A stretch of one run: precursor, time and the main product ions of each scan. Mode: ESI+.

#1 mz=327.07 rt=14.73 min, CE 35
strong (>30%): 147.02 165.03 185.10 283.18 309.18
medium (5-30%): 103.02 223.21 281.04 282.57 308.46

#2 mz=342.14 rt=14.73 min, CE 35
strong (>30%): 306.94 324.27 325.04
medium (5-30%): 289.23 297.21 333.10
weak (<5%): 135.04 180.19 296.50 311.12

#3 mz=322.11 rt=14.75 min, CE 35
strong (>30%): 304.86
medium (5-30%): 143.03 287.01 303.15
weak (<5%): 125.02 159.05 250.87 268.91 305.91

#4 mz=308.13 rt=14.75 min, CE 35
strong (>30%): 111.00 255.10 273.11
medium (5-30%): 236.99 262.17 267.16 272.47 289.14 290.17 290.82

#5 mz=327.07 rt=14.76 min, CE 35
strong (>30%): 146.93 165.04 185.05 281.09 283.12 309.13
medium (5-30%): 223.10 267.11 284.23 318.42

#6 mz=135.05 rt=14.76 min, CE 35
strong (>30%): 89.00
medium (5-30%): 87.93 106.99 117.00
weak (<5%): 93.00 114.25

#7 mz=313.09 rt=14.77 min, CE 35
strong (>30%): 203.04
medium (5-30%): 294.97
weak (<5%): 267.33 303.85

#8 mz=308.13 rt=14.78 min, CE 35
strong (>30%): 111.06 255.00 272.92
medium (5-30%): 261.19 289.18 290.70
weak (<5%): 145.10 163.03 237.21 263.19

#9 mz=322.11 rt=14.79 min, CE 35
strong (>30%): 304.85
medium (5-30%): 143.01 287.10
weak (<5%): 231.16 251.02 268.97 276.02 303.22

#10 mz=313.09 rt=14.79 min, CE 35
strong (>30%): 203.10
weak (<5%): 295.24 303.86

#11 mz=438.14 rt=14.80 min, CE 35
strong (>30%): 306.15
medium (5-30%): 144.07 392.02

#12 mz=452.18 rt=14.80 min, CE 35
strong (>30%): 237.12 267.17 272.99 302.94
medium (5-30%): 207.07 249.14 255.02 258.94 295.19 434.06

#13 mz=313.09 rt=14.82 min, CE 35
strong (>30%): 203.06
weak (<5%): 295.22

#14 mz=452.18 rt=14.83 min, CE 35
strong (>30%): 237.15 267.14 272.97 302.99
medium (5-30%): 207.12 249.10 255.05 259.07 295.13 434.14

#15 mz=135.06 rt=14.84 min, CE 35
strong (>30%): 88.96
medium (5-30%): 87.95 107.04 116.96 126.34
weak (<5%): 111.07

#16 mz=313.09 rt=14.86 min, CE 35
strong (>30%): 203.06
weak (<5%): 294.42 295.18

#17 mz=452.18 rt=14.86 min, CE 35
strong (>30%): 237.15 267.02 303.05
medium (5-30%): 207.20 249.10 255.15 259.04 273.06 295.11 302.37

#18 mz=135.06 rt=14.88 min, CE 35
strong (>30%): 89.01
medium (5-30%): 88.01 116.97
weak (<5%): 107.07 114.37

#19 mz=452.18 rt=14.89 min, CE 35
strong (>30%): 237.07 267.16 273.03 302.88
medium (5-30%): 207.13 249.19 255.21 259.12 295.03 434.18

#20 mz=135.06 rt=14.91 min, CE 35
strong (>30%): 88.97
medium (5-30%): 88.10 107.05 116.96

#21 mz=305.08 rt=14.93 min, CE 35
strong (>30%): 158.10 261.11 287.04
medium (5-30%): 259.16 262.13 288.10
weak (<5%): 144.14 159.12 243.19 260.23

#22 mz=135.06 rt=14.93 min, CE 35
strong (>30%): 88.97
medium (5-30%): 88.08 117.05
weak (<5%): 107.11

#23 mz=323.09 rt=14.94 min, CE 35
strong (>30%): 305.06
medium (5-30%): 277.11
weak (<5%): 260.12 278.28 281.61 286.99 306.09 313.42 314.25

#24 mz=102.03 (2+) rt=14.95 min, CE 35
strong (>30%): 59.95 75.00 81.81 90.74
medium (5-30%): 59.03 84.96
weak (<5%): 56.95 86.01

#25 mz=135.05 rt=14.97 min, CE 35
strong (>30%): 88.02 88.98
medium (5-30%): 90.01 107.11 115.92 117.00
weak (<5%): 87.08 113.60 114.69 123.52

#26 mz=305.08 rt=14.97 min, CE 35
strong (>30%): 158.08 261.16 287.08
medium (5-30%): 243.23 259.10
weak (<5%): 145.96 202.16

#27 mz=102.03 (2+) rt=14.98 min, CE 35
strong (>30%): 59.98 74.97 81.85 90.72
medium (5-30%): 58.99 84.90
weak (<5%): 57.02 86.08

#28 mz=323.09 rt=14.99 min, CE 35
strong (>30%): 305.05
medium (5-30%): 146.05 277.00 306.09 314.01
weak (<5%): 143.10 281.42 287.23 292.28 294.42

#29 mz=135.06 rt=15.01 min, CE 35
strong (>30%): 88.99
medium (5-30%): 88.14 107.04 117.06
weak (<5%): 114.48 123.28

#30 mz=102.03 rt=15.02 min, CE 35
strong (>30%): 59.94 75.04 81.81 90.74
medium (5-30%): 85.07
weak (<5%): 56.97 59.11 86.07 91.51

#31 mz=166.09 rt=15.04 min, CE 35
strong (>30%): 120.10 121.02
medium (5-30%): 125.88 149.04

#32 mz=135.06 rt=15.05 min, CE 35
strong (>30%): 89.01
medium (5-30%): 88.17 107.04 116.92
weak (<5%): 93.08 114.43 123.46

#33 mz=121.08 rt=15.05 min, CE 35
strong (>30%): 93.00 103.01
medium (5-30%): 75.05 89.00 91.05 121.22
weak (<5%): 79.09 94.06 109.37 111.38

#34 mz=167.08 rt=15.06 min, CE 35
strong (>30%): 122.02
medium (5-30%): 121.24 150.03
weak (<5%): 120.22

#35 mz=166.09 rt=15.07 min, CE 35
strong (>30%): 120.11 121.08
medium (5-30%): 148.95

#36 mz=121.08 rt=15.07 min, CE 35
strong (>30%): 93.01 103.00
medium (5-30%): 75.05 79.00 89.04 91.06 94.01 121.31
weak (<5%): 100.26 104.13

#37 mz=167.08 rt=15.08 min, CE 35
strong (>30%): 122.07
medium (5-30%): 121.31 150.02
weak (<5%): 120.19

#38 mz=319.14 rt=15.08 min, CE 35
strong (>30%): 157.11 301.18
medium (5-30%): 185.13 191.12 273.23 274.17 275.30 309.61
weak (<5%): 259.22 283.30

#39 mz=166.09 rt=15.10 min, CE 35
strong (>30%): 120.07 121.06
medium (5-30%): 149.06

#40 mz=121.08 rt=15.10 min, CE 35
strong (>30%): 92.98 103.09
medium (5-30%): 74.99 89.32 91.06 104.27 121.12
weak (<5%): 78.95 94.12 100.26

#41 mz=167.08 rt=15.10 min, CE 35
strong (>30%): 122.07
medium (5-30%): 121.18 150.05
weak (<5%): 120.09

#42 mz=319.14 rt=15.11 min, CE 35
strong (>30%): 157.20
medium (5-30%): 185.03 273.15 275.16 301.13 310.61
weak (<5%): 269.32 274.26 302.34 309.64

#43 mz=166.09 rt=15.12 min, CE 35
strong (>30%): 120.06 121.04
medium (5-30%): 149.10

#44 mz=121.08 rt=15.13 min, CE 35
strong (>30%): 93.09 103.02
medium (5-30%): 75.09 90.96 104.08 121.02
weak (<5%): 79.25 86.00 94.08

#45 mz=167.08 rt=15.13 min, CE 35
strong (>30%): 122.07
medium (5-30%): 121.13 149.97
weak (<5%): 120.10

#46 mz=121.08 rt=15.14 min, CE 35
strong (>30%): 94.15 104.16
medium (5-30%): 80.08 88.05 92.01 93.08
weak (<5%): 81.06 98.42 105.00 112.58

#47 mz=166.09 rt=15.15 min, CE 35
strong (>30%): 120.09 121.07
medium (5-30%): 148.97

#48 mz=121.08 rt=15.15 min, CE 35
strong (>30%): 93.00 103.06
medium (5-30%): 91.08 104.06 121.09
weak (<5%): 75.07 79.01

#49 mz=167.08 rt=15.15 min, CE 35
strong (>30%): 122.07
medium (5-30%): 121.18 149.98
weak (<5%): 120.28

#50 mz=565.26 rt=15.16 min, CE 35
strong (>30%): 166.10 167.11
medium (5-30%): 325.08
weak (<5%): 399.19 490.50 491.23 547.21

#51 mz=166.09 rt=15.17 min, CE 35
strong (>30%): 120.12 121.06
medium (5-30%): 149.08

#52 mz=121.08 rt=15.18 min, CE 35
strong (>30%): 93.01 103.11
medium (5-30%): 90.93 104.13 121.15
weak (<5%): 75.02 89.02 94.09

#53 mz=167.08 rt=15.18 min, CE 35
strong (>30%): 122.07
medium (5-30%): 121.13 149.99
weak (<5%): 120.07

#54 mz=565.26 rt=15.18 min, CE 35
strong (>30%): 166.09 167.10
medium (5-30%): 325.00
weak (<5%): 399.24 491.27 546.89

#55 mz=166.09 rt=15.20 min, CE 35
strong (>30%): 120.12 121.08
medium (5-30%): 148.99

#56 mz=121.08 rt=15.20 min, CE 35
strong (>30%): 93.05 103.06
medium (5-30%): 75.04 94.13 121.13
weak (<5%): 79.05 91.10 103.87

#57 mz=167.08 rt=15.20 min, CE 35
strong (>30%): 122.07
medium (5-30%): 121.15 149.99
weak (<5%): 120.12

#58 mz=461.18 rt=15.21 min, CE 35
strong (>30%): 167.16
medium (5-30%): 166.11 443.18

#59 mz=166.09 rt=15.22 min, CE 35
strong (>30%): 120.08 121.07
medium (5-30%): 148.97

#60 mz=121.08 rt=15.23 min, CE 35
strong (>30%): 93.12 102.97
medium (5-30%): 75.05 91.01 94.11 121.13
weak (<5%): 79.09 81.14 88.75 95.13

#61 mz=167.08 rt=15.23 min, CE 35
strong (>30%): 122.07
medium (5-30%): 121.14 150.02
weak (<5%): 120.11

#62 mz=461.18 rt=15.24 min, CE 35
strong (>30%): 167.11
medium (5-30%): 166.15 443.22
weak (<5%): 442.38

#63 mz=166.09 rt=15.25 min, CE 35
strong (>30%): 120.02 121.06
medium (5-30%): 148.98

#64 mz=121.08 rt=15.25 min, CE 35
strong (>30%): 93.11 103.14
medium (5-30%): 75.08 91.03 121.16
weak (<5%): 78.99 89.14 93.99 100.57 104.10

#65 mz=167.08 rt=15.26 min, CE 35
strong (>30%): 122.09
medium (5-30%): 121.08 150.01
weak (<5%): 120.10

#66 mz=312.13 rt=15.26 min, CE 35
strong (>30%): 276.86
medium (5-30%): 231.01 249.06 259.10
weak (<5%): 105.00 127.02

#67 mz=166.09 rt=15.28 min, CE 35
strong (>30%): 120.07 121.08
medium (5-30%): 149.05

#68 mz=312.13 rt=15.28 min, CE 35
strong (>30%): 276.93
medium (5-30%): 231.01 249.00 259.07
weak (<5%): 104.98

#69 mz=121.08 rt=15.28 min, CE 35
strong (>30%): 92.99 103.04
medium (5-30%): 75.04 91.01 104.06 121.16
weak (<5%): 79.07 93.93 100.39 109.57

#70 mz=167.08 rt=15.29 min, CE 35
strong (>30%): 122.05
medium (5-30%): 121.17 149.95
weak (<5%): 120.12

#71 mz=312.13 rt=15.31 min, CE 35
strong (>30%): 276.94
medium (5-30%): 231.05 249.06 259.09
weak (<5%): 104.96 127.09 248.45

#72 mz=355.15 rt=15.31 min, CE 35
strong (>30%): 182.06 336.99
medium (5-30%): 164.22 319.13
weak (<5%): 320.16

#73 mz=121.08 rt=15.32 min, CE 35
strong (>30%): 92.97 102.98
medium (5-30%): 75.08 89.08 91.06 100.50 109.08 121.11
weak (<5%): 79.06 94.22

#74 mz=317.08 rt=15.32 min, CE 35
strong (>30%): 273.13
medium (5-30%): 231.21 271.18
weak (<5%): 227.17 255.23 299.12

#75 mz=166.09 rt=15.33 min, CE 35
strong (>30%): 120.09 121.07
medium (5-30%): 149.08
weak (<5%): 125.97

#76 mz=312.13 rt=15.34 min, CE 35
strong (>30%): 276.95
medium (5-30%): 230.97 248.92 259.08
weak (<5%): 104.95 266.18

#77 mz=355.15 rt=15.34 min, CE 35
strong (>30%): 182.08 336.97
medium (5-30%): 164.10 319.16
weak (<5%): 320.22

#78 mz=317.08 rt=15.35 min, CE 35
strong (>30%): 273.19
medium (5-30%): 231.18 271.28 299.25
weak (<5%): 227.07 255.20 270.59 298.46 307.97

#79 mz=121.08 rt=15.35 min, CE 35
strong (>30%): 75.07 93.02 103.00
medium (5-30%): 79.02 94.15 100.39 104.02 105.14 109.33 120.97

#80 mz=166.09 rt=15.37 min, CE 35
strong (>30%): 120.07 121.05
medium (5-30%): 125.92 149.12

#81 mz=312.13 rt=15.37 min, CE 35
strong (>30%): 276.95
medium (5-30%): 231.02 249.00
weak (<5%): 104.96 127.09 259.04 266.19 294.23

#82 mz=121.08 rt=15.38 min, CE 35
strong (>30%): 75.09 93.01 103.01
medium (5-30%): 79.09 89.07 91.05 100.24 109.51 111.46 121.10

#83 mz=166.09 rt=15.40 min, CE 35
strong (>30%): 119.98
weak (<5%): 149.05

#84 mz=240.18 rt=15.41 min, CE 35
strong (>30%): 195.14
medium (5-30%): 222.07

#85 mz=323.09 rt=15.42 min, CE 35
strong (>30%): 305.11
medium (5-30%): 261.13
weak (<5%): 146.14 287.05

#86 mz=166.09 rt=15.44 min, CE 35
strong (>30%): 120.07
medium (5-30%): 148.99

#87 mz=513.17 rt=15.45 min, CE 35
strong (>30%): 351.23
medium (5-30%): 333.14 350.32
weak (<5%): 495.23

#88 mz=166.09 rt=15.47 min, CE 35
strong (>30%): 120.05
medium (5-30%): 149.02

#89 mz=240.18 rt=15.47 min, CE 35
strong (>30%): 195.09
medium (5-30%): 222.02
weak (<5%): 204.17

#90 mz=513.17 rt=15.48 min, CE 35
strong (>30%): 351.18
medium (5-30%): 333.14 350.31
weak (<5%): 494.38 495.23

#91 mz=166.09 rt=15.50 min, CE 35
strong (>30%): 120.05
weak (<5%): 149.12

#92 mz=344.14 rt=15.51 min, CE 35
strong (>30%): 129.11 147.04 243.14 260.94 291.09 308.91 326.11 327.04
medium (5-30%): 240.94 298.18

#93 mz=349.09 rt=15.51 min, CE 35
strong (>30%): 301.15 331.19
medium (5-30%): 187.21 215.17 303.12 305.34 330.43
weak (<5%): 185.14 203.09 313.14

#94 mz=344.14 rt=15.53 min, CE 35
strong (>30%): 128.97 146.96 243.03 261.14 291.12 308.45 309.11 325.56 326.26
medium (5-30%): 334.86

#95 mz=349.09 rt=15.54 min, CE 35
strong (>30%): 301.15 331.18
medium (5-30%): 187.23 215.30 303.19 305.23 330.49
weak (<5%): 185.21 299.29 339.85

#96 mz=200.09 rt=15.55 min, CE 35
strong (>30%): 140.07 158.90 182.08
medium (5-30%): 74.08 122.08 154.05
weak (<5%): 136.11 139.04 179.26 188.02

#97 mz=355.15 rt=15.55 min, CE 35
strong (>30%): 182.16 337.05
weak (<5%): 164.04 302.25 319.12 320.17

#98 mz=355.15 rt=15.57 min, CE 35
strong (>30%): 182.11 337.01
medium (5-30%): 338.07
weak (<5%): 164.09 183.15 302.18 319.19

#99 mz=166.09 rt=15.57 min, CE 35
strong (>30%): 120.06
weak (<5%): 149.06

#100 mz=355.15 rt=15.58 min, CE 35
strong (>30%): 182.08 183.05 337.57 338.19
medium (5-30%): 320.21
weak (<5%): 164.07 165.14 321.22

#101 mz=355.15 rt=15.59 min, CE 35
strong (>30%): 183.05 338.33 339.15
medium (5-30%): 182.05 321.18
weak (<5%): 165.10 184.07 303.21

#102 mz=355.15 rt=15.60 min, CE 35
strong (>30%): 182.07 337.15
medium (5-30%): 336.54 338.10
weak (<5%): 164.16 183.13 319.21 320.16

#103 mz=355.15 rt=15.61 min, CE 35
strong (>30%): 182.10 337.34 338.13
medium (5-30%): 183.14
weak (<5%): 164.06 165.11 302.17 320.24 336.54

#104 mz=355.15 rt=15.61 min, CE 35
strong (>30%): 183.10 338.49 339.17
medium (5-30%): 182.06 321.23
weak (<5%): 165.13 184.13 303.29 337.51

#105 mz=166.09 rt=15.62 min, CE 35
strong (>30%): 120.04
medium (5-30%): 149.00

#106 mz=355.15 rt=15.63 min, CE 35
strong (>30%): 182.07 337.01
medium (5-30%): 338.10
weak (<5%): 164.06 183.18 319.05

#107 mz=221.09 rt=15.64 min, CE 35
strong (>30%): 175.16
medium (5-30%): 91.01 203.09
weak (<5%): 185.11 204.04

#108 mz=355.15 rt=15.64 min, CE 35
strong (>30%): 337.56 338.17
medium (5-30%): 182.07 183.08
weak (<5%): 164.09 165.14 320.25 321.38 336.70

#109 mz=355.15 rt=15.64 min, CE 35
strong (>30%): 338.98
medium (5-30%): 183.10
weak (<5%): 165.10 182.15 184.12 303.22 321.20 337.54 347.93

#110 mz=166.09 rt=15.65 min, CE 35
strong (>30%): 120.02
medium (5-30%): 148.99
weak (<5%): 124.03

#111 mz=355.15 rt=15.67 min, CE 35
strong (>30%): 182.08 337.08
weak (<5%): 164.09 302.27 319.15

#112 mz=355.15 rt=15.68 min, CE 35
strong (>30%): 337.49 338.15
medium (5-30%): 182.14 183.11 320.18
weak (<5%): 164.16 165.10 321.17

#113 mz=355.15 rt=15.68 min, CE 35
strong (>30%): 183.08 339.20
medium (5-30%): 321.10 338.55
weak (<5%): 165.16 182.20 184.07 337.56 347.54

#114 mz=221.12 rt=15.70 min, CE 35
strong (>30%): 175.15 202.17 203.13
medium (5-30%): 90.04 91.03 176.12 184.17 185.13 204.08
weak (<5%): 186.22

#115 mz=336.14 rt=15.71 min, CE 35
strong (>30%): 157.05 300.99
medium (5-30%): 139.03 318.70
weak (<5%): 317.33 317.93

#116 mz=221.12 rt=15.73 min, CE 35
strong (>30%): 175.15 202.26 203.16
medium (5-30%): 90.04 91.05 176.15 184.10 185.12 204.12
weak (<5%): 116.00

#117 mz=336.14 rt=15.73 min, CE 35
strong (>30%): 157.01 301.08
medium (5-30%): 139.03 318.63
weak (<5%): 317.62

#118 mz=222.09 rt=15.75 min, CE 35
strong (>30%): 176.04
medium (5-30%): 204.15
weak (<5%): 91.03 186.22 205.14

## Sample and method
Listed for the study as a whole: Medicago truncatula, blank sample
Acquired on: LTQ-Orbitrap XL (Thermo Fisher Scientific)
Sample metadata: cultivar: Jemalong A17; treatment: 15N-labeled; organism: Medicago truncatula; tissue: shoot
Title: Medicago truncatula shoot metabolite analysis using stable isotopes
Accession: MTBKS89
